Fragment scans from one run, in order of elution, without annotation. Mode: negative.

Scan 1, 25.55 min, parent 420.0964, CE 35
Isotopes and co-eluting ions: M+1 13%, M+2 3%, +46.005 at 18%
strong (>30%): 333.0723
medium (5-30%): 258.0701
weak (<5%): 170.9935

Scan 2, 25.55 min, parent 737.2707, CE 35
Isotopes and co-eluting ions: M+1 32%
strong (>30%): 397.2115
medium (5-30%): 545.2698 561.1172 569.9097 647.5097 657.3445 693.4676 722.1339
weak (<5%): 256.7876 382.9777 399.1838 428.7178 505.2740 515.3699 538.0178 554.7585 575.4676 608.1371 705.5181 720.3790

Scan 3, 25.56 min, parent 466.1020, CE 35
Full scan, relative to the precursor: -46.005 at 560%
strong (>30%): 419.3740 420.1796
medium (5-30%): 374.1611 377.1266 407.0908 421.1759 422.4762 431.1299 435.7307 447.3819 448.3173
weak (<5%): 163.1623 198.8803 237.1706 253.3057 257.1281 366.2949 379.2779 380.0341 405.3216 456.2809

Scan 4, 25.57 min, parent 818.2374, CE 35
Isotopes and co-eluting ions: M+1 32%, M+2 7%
strong (>30%): 397.3159
medium (5-30%): 398.2628 419.1873 509.1761 753.8762 774.4427
weak (<5%): 537.3376 695.6484 702.4164 727.5252 782.2767 799.3556

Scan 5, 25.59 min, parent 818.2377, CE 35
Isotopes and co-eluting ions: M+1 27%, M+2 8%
strong (>30%): 397.2820
medium (5-30%): 419.3083 420.0593
weak (<5%): 259.0544 336.9866 477.3029 477.9792 480.1754 524.3918 671.3027 725.2092 772.3315 774.1828 800.5546

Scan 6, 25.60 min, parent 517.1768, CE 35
strong (>30%): 471.3175
medium (5-30%): 397.3895 473.2819
weak (<5%): 304.8983 383.1553 419.3118 421.3652 425.3311 430.2712 437.2926 439.2895 502.2779

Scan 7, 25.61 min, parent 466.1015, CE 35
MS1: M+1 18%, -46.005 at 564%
strong (>30%): 419.2246 420.3346
medium (5-30%): 199.1552 350.3658 361.1071 379.2712 421.8293 423.7550 434.2506 448.3548
weak (<5%): 179.1662 179.8852 203.1755 242.1312 255.1374 272.9195 306.1763 318.1310 332.3647 343.0271 348.0508 354.0775 374.0045 381.0296 382.0860 390.2303 403.3509 422.4804 427.4106 447.3469

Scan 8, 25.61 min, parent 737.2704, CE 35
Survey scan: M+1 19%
strong (>30%): 306.2021 397.3439 471.0657 657.3872 719.2132
medium (5-30%): 395.2161 499.3638 537.3133 572.3504 575.5760 587.3632 593.1240 611.2130 619.4360 677.4176 693.5009 703.1484
weak (<5%): 374.9327 436.0187 691.2542

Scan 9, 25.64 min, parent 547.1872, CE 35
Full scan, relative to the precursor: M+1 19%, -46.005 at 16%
strong (>30%): 501.2198
medium (5-30%): 223.0241 385.2313 386.2390 417.0594 455.0432 457.5021 471.1298 511.2871 529.5220
weak (<5%): 306.2499 322.2174 325.1209 380.3079 391.0801 420.1864 449.4784 455.8951 460.9478 467.4298 479.1436 507.9125

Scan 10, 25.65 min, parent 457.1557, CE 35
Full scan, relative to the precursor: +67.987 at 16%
strong (>30%): 397.2896 411.0930 439.1127
medium (5-30%): 174.9651 281.1313 326.3395 336.2188 339.3616 341.1995 342.2892 361.0776 369.1988 377.1952 398.9287 413.1908 419.1547 421.1863
weak (<5%): 173.0642 197.1195 201.1924 262.2770 274.9713 295.2631 312.1361 322.9584 346.0719 351.1755 372.9913 385.8422 388.7570 398.0093 427.2420 437.2341 438.3804

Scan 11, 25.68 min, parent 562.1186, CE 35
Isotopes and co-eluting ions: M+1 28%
strong (>30%): 336.1995 378.2034
medium (5-30%): 207.1085 225.1076 305.0330
weak (<5%): 164.0233 408.0781 451.2562

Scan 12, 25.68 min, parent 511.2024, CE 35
strong (>30%): 335.1578 358.9489 418.8347 421.2963 439.2302 451.3446 465.0816 475.4633 493.3340
medium (5-30%): 156.8398 175.0312 244.8971 321.2462 329.3300 343.0455 375.4030 382.1636 389.3772 393.3488 395.1812 396.8407 415.3199 419.4986 420.1754 423.1923 425.1052 427.3033 433.2003 465.6886 467.3571 473.3923 494.2578
weak (<5%): 293.2013 306.0967 316.7864 341.2188

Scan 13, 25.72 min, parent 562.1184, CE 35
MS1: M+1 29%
strong (>30%): 336.1943 378.1486
medium (5-30%): 207.0443 225.0424 304.9913 408.0812
weak (<5%): 451.1655

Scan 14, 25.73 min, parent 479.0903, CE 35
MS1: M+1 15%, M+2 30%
strong (>30%): 369.2678 413.2093 435.2106
medium (5-30%): 197.0552 230.9688 263.0669 284.1321 323.2516 344.0996 350.1536 351.1127 357.2205 395.2867 401.1385 417.2249 461.1988
weak (<5%): 229.1213 240.0498 316.1233 332.0569 445.2592

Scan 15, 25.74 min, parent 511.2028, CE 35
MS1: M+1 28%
strong (>30%): 335.3046 358.9407 418.7326 433.2280 439.2869 451.2758 492.7472 493.4067
medium (5-30%): 157.1285 159.0915 160.9667 174.9501 219.1784 259.8664 267.1352 283.2275 312.1664 321.3335 329.1746 342.9933 382.3034 397.3021 405.3026 407.0103 413.0875 423.2025 427.3228 431.1542 446.9255 449.3802 453.1252 465.2973 475.3237
weak (<5%): 399.2717 466.7260 473.3068

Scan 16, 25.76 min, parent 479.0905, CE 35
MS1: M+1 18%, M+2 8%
strong (>30%): 369.2618 413.1778 435.1636
medium (5-30%): 197.1192 284.1413 350.1772 357.1215 395.1540 401.2291 417.2135 461.2334
weak (<5%): 231.1300 240.0825 262.9537 265.9918 272.2376 316.1564 323.2112 325.2703 326.2424 332.1108 351.3137 445.2048

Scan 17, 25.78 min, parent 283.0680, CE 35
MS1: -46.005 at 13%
strong (>30%): 150.9463
medium (5-30%): 237.0972

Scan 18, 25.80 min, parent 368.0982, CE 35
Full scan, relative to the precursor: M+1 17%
strong (>30%): 206.0415
medium (5-30%): 160.0880 162.0551

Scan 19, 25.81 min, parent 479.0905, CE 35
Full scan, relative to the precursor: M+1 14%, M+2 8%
strong (>30%): 369.2060 413.1977 435.1440 436.2443
medium (5-30%): 196.9452 231.0091 263.0178 284.2139 325.2363 350.1870 351.3072 357.1754 358.2736 370.2766 395.2388 401.1726 402.2467 414.2227 461.1473 462.2397
weak (<5%): 153.0212 179.0237 240.1761 285.1325 323.2740 326.0977 332.1046 344.1193 352.2396 367.2116 383.2627 396.2799 417.2134 418.2276 445.1184 446.1938

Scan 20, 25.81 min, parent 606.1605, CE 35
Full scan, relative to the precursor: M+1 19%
strong (>30%): 254.0846 272.1923 333.2707 444.1570 477.2805 588.3127
medium (5-30%): 179.1183 513.3359 587.2508
weak (<5%): 171.0538 210.1638 315.0903 318.1180 443.3622 544.3369 545.1444 562.1603 575.3622 596.8840

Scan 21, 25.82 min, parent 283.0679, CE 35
strong (>30%): 150.9499
weak (<5%): 237.1053

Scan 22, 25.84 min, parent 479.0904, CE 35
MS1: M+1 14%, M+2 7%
strong (>30%): 369.2288 413.2072 435.1335
medium (5-30%): 197.0372 231.0844 284.1122 350.0884 351.2459 357.2322 370.2183 395.2080 401.1709 414.2548 417.1336 436.2424 445.1425 461.1292
weak (<5%): 153.0829 179.1378 240.2253 263.0519 285.2184 323.2072 325.2070 326.2559 332.1968 344.1551 358.2210 360.2055 383.1921 402.2500 462.1685

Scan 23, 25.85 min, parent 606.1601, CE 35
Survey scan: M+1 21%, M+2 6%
strong (>30%): 254.1508 272.1384 477.2628 588.3024
medium (5-30%): 179.0857 210.0668 333.1934 444.1991 587.5330
weak (<5%): 192.1714 315.2133 415.8830 513.2465 571.2568

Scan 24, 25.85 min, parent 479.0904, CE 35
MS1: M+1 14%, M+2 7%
strong (>30%): 369.2461 370.2294 413.2238 414.2144 436.0616 437.1689
medium (5-30%): 197.0884 197.9924 284.0784 285.0783 351.1648 352.1506 357.2330 358.1855 359.2888 371.2870 395.1346 396.1473 397.2874 401.2318 402.1897 403.2252 415.3107 462.1210 463.1867
weak (<5%): 231.1708 263.0666 265.0168 323.2812 324.3575 325.2306 326.2768 333.1267 344.2178 418.3017 446.1856

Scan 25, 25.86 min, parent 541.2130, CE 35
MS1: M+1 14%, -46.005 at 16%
strong (>30%): 303.1191 330.1042 451.2855 495.0765 523.2256
medium (5-30%): 201.2107 209.2440 272.1718 377.2346 406.9979 412.2139 423.2858 428.7751 449.0248 482.1767 496.8803 506.9664
weak (<5%): 193.0737 334.1817 379.2850 409.2472 461.4903 495.7387 503.3194 504.9535

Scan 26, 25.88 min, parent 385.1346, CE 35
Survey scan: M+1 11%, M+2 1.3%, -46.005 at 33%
strong (>30%): 339.1705

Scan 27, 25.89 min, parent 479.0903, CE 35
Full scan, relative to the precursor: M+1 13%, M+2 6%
strong (>30%): 369.2401 370.2357 413.1537 414.1977 436.1685 437.1242
medium (5-30%): 197.1231 231.0517 284.0291 285.2145 324.3396 325.3617 326.2164 351.2338 352.1301 357.2213 358.2286 359.2950 371.1023 395.2684 396.2875 397.2099 401.1742 402.1642 403.2398 415.2407 418.1651 435.1841 446.2333 462.0958 463.0821
weak (<5%): 198.0979 232.0450 240.0126 265.0512 350.1653

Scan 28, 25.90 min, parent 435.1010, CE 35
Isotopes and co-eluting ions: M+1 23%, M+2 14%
strong (>30%): 357.1330 369.3003 401.2140
medium (5-30%): 323.3329 391.2674 417.2099
weak (<5%): 196.8820 240.1282 325.2367 351.2237 383.0612

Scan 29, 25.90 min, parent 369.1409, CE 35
strong (>30%): 205.9931 207.0717 240.0883 325.1759 351.1423
medium (5-30%): 127.9591 161.0570 163.0314 171.0786 197.1763 307.3274 323.0812
weak (<5%): 144.9621 153.1231 159.9388 162.0675 179.0308 198.2401

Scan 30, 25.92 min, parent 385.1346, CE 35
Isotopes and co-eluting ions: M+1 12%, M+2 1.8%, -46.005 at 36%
strong (>30%): 339.1661

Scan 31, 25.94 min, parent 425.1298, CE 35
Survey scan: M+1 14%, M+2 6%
strong (>30%): 365.1452 383.2540
medium (5-30%): 321.2207
weak (<5%): 156.9273 207.0812 339.2355 379.2747 407.2260

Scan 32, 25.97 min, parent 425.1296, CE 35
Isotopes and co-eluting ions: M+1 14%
strong (>30%): 365.1987 383.1872
medium (5-30%): 156.8844 321.2583
weak (<5%): 339.2263 379.2633 407.3421

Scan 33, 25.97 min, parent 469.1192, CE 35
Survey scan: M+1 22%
strong (>30%): 339.2209 422.9655
medium (5-30%): 340.3306 341.1932 384.9163 425.2685 451.1395
weak (<5%): 307.0732 337.1695 368.2377 375.9670 379.4149 415.8983 452.2204

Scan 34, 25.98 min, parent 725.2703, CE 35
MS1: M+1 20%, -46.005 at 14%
strong (>30%): 306.1022 311.9890 418.2017 533.2769 565.1367 707.3275
medium (5-30%): 288.0860 327.0620 384.9686 387.2621 429.1105 495.3026 503.3766 528.2583 539.2175 546.2404 563.3384 589.4285 659.3622 680.1451 681.4308 704.3090 705.5735
weak (<5%): 254.0798 566.6894

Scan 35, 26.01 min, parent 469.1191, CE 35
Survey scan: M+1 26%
strong (>30%): 339.2348 340.2645 423.1136 425.1419
medium (5-30%): 384.9399 422.4793 451.0068 452.3382
weak (<5%): 145.0662 324.1161 341.3613 395.1676 433.3517 450.1411

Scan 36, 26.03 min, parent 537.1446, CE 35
strong (>30%): 329.1954 453.3312 470.2988 471.3121 503.2837 518.4136 519.1755
medium (5-30%): 196.9686 254.0483 255.1086 272.2502 321.1961 323.2753 324.2135 341.3305 342.2544 373.2153 374.2254 383.3450 384.2529 390.1974 407.1702 408.2302 427.3830 435.1920 436.1785 452.1337 459.2762 462.1700 475.2955 484.4578 485.2060 490.9473 501.2691 502.2528
weak (<5%): 389.1680

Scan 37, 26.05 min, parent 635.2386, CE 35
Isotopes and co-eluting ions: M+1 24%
strong (>30%): 295.0865 589.1415
medium (5-30%): 537.2761 551.0956 555.1945
weak (<5%): 223.1823 336.6769 455.1847 459.4538 469.9961 543.6365 544.7932 571.4473 582.9126 591.3391 617.0405 620.2670

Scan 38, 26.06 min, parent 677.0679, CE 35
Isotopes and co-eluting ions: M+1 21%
strong (>30%): 597.2818
weak (<5%): 659.4468

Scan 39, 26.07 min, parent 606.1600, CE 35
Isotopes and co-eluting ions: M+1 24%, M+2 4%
strong (>30%): 254.0976 272.0676 477.1934 588.1747
medium (5-30%): 179.0558 210.1905 255.0561 273.1698 333.1033 444.1904 445.2489 478.3485 561.2398 589.2070
weak (<5%): 228.2016 434.3453 563.4203

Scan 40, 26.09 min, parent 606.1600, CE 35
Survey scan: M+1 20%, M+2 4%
strong (>30%): 254.1076 272.1925 588.2173 589.2574
medium (5-30%): 179.0822 210.1911 255.1751 273.1657 333.1204 444.1552 445.2516 477.3532 478.3682 561.0851
weak (<5%): 179.9978 315.1206 476.7401 491.4323

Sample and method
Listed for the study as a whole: Petroselinum crispum, blank sample
Acquired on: LTQ-FT (Thermo Fisher Scientific)
Sample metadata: treatment: cultivation shelf grown; organism: Petroselinum crispum; cultivar: Paramount
Project: LC-MS analysis of parsley
